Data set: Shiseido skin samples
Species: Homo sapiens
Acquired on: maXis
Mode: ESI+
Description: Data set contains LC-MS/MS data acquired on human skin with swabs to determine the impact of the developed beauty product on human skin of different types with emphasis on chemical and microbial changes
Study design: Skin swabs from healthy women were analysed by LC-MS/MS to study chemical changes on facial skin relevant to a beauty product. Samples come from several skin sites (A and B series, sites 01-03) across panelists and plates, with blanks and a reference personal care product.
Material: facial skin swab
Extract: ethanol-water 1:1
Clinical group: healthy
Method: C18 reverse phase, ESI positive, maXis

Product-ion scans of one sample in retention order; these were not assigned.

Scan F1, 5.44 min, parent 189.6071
strong (>30%): 113.985 150.008 168.017 170.962 183.172 184.178
medium (5-30%): 83.086 131.994 141.060 144.972 154.955 158.088 167.093 172.026

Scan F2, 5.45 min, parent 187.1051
strong (>30%): 113.986 150.007 168.018
medium (5-30%): 95.085 152.947 170.029 170.960 173.017 176.093 182.077 183.144 183.189 185.181

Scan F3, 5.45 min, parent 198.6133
strong (>30%): 113.980 156.976 163.953 168.019 174.972 175.949 181.990 183.174 185.100 187.107 188.993 191.024 193.960
medium (5-30%): 150.002

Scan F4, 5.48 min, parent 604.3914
strong (>30%): 101.060 103.076 117.092 133.088 147.100 602.335
medium (5-30%): 89.060 131.105 177.114 199.094 205.141 285.167 571.859 602.848

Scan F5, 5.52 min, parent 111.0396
strong (>30%): 88.025 99.533
medium (5-30%): 90.524 92.936 94.912 98.510 108.520

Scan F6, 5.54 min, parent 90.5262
strong (>30%): 79.018 88.023
medium (5-30%): 88.526

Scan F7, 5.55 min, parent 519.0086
strong (>30%): 89.057 103.077 133.089 498.497 507.499
medium (5-30%): 117.091 136.067 147.102 161.116 181.063 191.128 400.758 445.276 451.488

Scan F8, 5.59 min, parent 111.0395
strong (>30%): 79.025 88.023 92.949 97.029 98.007

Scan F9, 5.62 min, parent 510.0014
strong (>30%): 177.113 233.124 261.099 498.498 507.503
medium (5-30%): 99.083 125.057 183.033 248.928 314.166 389.104 451.479 454.784 488.272

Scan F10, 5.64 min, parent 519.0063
strong (>30%): 498.490 507.499
medium (5-30%): 147.135 192.105 229.927 236.156 279.062 406.791 433.949 495.823 499.511 503.249 514.092 517.393

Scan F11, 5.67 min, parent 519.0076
strong (>30%): 247.929 280.109 442.500 455.787 498.495 498.993 507.510 516.316 517.380
medium (5-30%): 95.010 328.160 382.754 507.995 517.495

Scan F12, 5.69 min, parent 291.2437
strong (>30%): 291.241
medium (5-30%): 87.049 107.086 123.118 135.122 141.099 158.927 177.159 209.157 231.209 239.935 250.898 260.918 279.925
